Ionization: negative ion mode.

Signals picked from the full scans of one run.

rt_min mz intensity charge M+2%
8.04 100.933 2.7e1 - -
8.04 125.878 2.1e1 - -
8.04 173.872 2.1e1 - -
8.05 183.014 9.1e0 - -
8.05 162.835 9.1e0 - -
8.05 552.075 7.1e0 - -
8.06 114.936 1.3e1 - -
8.07 174.874 1.2e1 - -
8.07 134.989 1.0e1 - -
8.08 562.096 2.8e1 - -
8.08 476.091 8.1e0 - -
8.10 207.850 4.1e0 - -
8.14 205.834 4.3e0 - -
8.15 134.892 1.9e1 - -
8.18 117.928 3.0e1 - -
8.18 352.860 8.1e0 - -
8.19 206.971 2.1e1 - -
8.19 270.856 5.1e0 - -
8.20 102.948 3.4e1 - -
8.20 127.871 1.1e1 - -
8.20 199.850 1.0e1 - -
8.20 178.976 9.1e0 - -
8.20 118.993 8.1e0 - -
8.21 134.991 1.2e1 - -
8.22 162.984 1.7e1 - -
8.22 207.834 6.8e0 - -
8.22 141.876 3.0e0 - -
8.23 134.985 1.1e1 - -
8.24 473.118 4.1e0 - -
8.24 562.094 2.1e1 - -
8.24 125.929 1.3e1 - -
8.25 135.898 1.3e1 - -
8.26 173.871 1.9e1 - -
8.28 563.113 2.4e1 - -
8.29 272.786 6.1e0 - -
8.29 161.854 3.0e0 - -
8.30 134.897 1.6e1 - -
8.31 141.873 6.1e0 - -
8.31 172.833 5.1e0 - -
8.31 164.844 4.1e0 - -
8.33 117.925 2.9e1 - -
8.35 206.973 1.6e1 - -
8.36 103.923 1.7e1 - -
8.37 217.866 9.4e0 - -
8.39 103.916 1.3e1 - -
8.39 198.864 5.1e0 - -
8.40 125.873 2.9e1 - -
8.40 118.993 7.1e0 - -
8.41 102.948 3.3e1 - -
8.41 145.932 1.6e1 - -
8.41 170.837 6.1e0 - -
8.42 134.992 1.0e1 - -
8.42 123.902 7.6e0 - -
8.43 162.988 1.1e1 - -
8.43 187.851 1.1e1 - -
8.43 113.932 5.6e0 - -
8.44 175.870 4.1e0 - -
8.46 378.765 5.1e0 - -
8.46 146.940 1.9e1 - -
8.46 189.867 7.1e0 - -
8.47 216.863 1.1e1 - -
8.47 249.149 8.1e0 - -
8.49 103.923 1.4e1 - -
8.50 648.125 5.1e0 - -
8.51 100.930 3.0e1 - -
8.51 146.942 1.5e1 - -
8.51 162.835 8.1e0 - -
8.52 134.987 1.1e1 - -
8.52 207.834 6.1e0 - -
8.52 118.924 1.1e1 - -
8.55 127.865 2.2e1 - -
8.55 187.851 1.1e1 - -
8.55 123.902 9.1e0 - -
8.56 262.858 1.1e1 - -
8.57 137.009 3.2e1 - -
8.57 318.981 2.0e0 - -
8.57 118.992 6.1e0 - -
8.57 147.892 4.1e0 - -
8.58 103.917 1.6e1 - -
8.58 190.926 8.1e0 - -
8.59 174.875 2.0e1 - -
8.59 145.932 1.6e1 - -
8.59 146.938 1.3e1 - -
8.59 178.977 1.2e1 - -
8.60 144.923 2.3e1 - -
8.60 136.902 1.0e1 - -
8.60 175.880 6.1e0 - -
8.61 207.840 7.8e0 - -
8.61 112.985 7.1e0 - -
8.63 102.948 2.9e1 - -
8.63 206.827 5.1e0 - -
8.64 206.976 1.2e1 - -
8.64 217.859 1.1e1 - -
8.64 135.903 6.1e0 - -
8.64 129.871 5.7e0 - -
8.66 114.940 1.1e1 - -
8.67 162.984 1.5e1 - -
8.67 218.864 1.5e1 - -
8.67 118.929 1.2e1 - -
8.67 122.892 5.8e0 - -
8.68 134.896 1.8e1 - -
8.68 190.917 1.4e1 - -
8.68 160.837 1.0e1 - -
8.68 125.930 1.7e1 - -
8.68 155.866 5.7e0 - -
8.68 164.832 5.2e0 - -
8.68 162.899 4.1e0 - -
8.69 103.919 1.7e1 - -
8.69 215.873 7.6e0 - -
8.70 172.866 1.2e1 - -
8.71 100.933 3.0e1 - -
8.71 187.848 1.0e1 - -
8.71 272.793 5.1e0 - -
8.72 178.976 1.2e1 - -
8.73 197.865 6.1e0 - -
8.74 174.870 1.2e1 - -
8.74 199.855 8.1e0 - -
8.74 114.936 1.8e1 - -
8.74 127.876 1.5e1 - -
8.74 101.933 9.0e0 - -
8.76 102.947 3.9e1 - -
8.76 145.927 1.5e1 - -
8.78 100.930 2.2e1 - -
8.78 125.927 1.6e1 - -
8.79 197.808 5.1e0 - -
8.79 122.892 5.1e0 - -
8.80 125.874 2.6e1 - -
8.81 134.896 2.2e1 - -
8.81 146.939 1.7e1 - -
8.81 112.989 5.9e0 - -
8.81 187.980 5.1e0 - -
8.82 137.008 3.8e1 - -
8.83 162.980 1.1e1 - -
8.83 218.874 9.1e0 - -
8.85 135.902 1.1e1 - -
8.85 206.977 1.8e1 - -
8.86 118.990 7.9e0 - -
8.87 123.904 5.1e0 - -
8.88 199.861 1.0e1 - -
8.88 352.861 5.1e0 - -
8.89 127.869 1.3e1 - -
8.89 270.864 7.3e0 - -
8.89 143.868 3.0e0 - -
8.90 134.895 2.0e1 - -
8.91 183.014 1.6e1 - -
8.93 151.914 3.4e0 - -
8.94 732.935 6.1e0 - -
8.95 556.007 3.3e1 - -
8.95 510.033 2.6e1 - -
8.95 206.974 1.8e1 - -
8.95 405.271 8.1e0 - -
8.95 636.977 6.1e0 - -
8.96 647.006 3.4e1 - -
8.96 511.087 3.3e1 - -
8.96 520.055 2.5e1 1 -
8.96 502.086 1.8e1 - -
8.96 630.001 1.2e1 - -
8.96 118.993 6.1e0 - -
8.96 676.014 2.0e1 - -
8.96 693.323 1.9e1 - -
8.96 183.009 1.6e1 - -
8.96 114.933 1.5e1 - -
8.96 145.928 1.4e1 - -
8.96 486.095 8.1e0 - -
8.96 522.040 7.1e0 - -
8.98 117.929 2.9e1 - -
8.98 648.013 1.4e1 - -
8.98 272.796 8.1e0 - -
8.98 155.862 6.1e0 - -
8.99 101.943 1.0e1 - -
8.99 837.915 8.1e0 - -
8.99 344.863 6.1e0 - -
9.00 206.970 1.7e1 - -
9.00 162.833 4.1e0 - -
9.01 556.016 2.1e1 - -
9.02 134.988 8.3e0 - -
9.03 100.932 3.0e1 - -
9.03 102.945 2.7e1 - -
9.03 190.927 1.0e1 - -
9.04 118.925 9.1e0 - -
9.04 118.992 8.9e0 - -
9.04 529.093 5.1e0 - -
9.04 633.012 5.1e0 - -
9.05 117.925 2.7e1 - -
9.06 556.012 2.3e1 1 -
9.06 146.941 1.6e1 - -
9.07 125.873 2.6e1 - -
9.07 160.839 1.1e1 - -
9.07 368.970 7.8e0 - -
9.07 183.017 7.6e0 - -
9.08 236.103 3.5e1 - -
9.08 134.891 1.8e1 - -
9.08 162.978 1.0e1 - -
9.09 236.108 3.3e1 - -
9.09 102.946 3.1e1 - -
9.09 162.982 1.5e1 - -
9.10 217.857 8.1e0 - -
9.11 542.728 4.1e0 - -
9.13 135.899 1.1e1 - -
9.13 870.252 6.4e0 - -
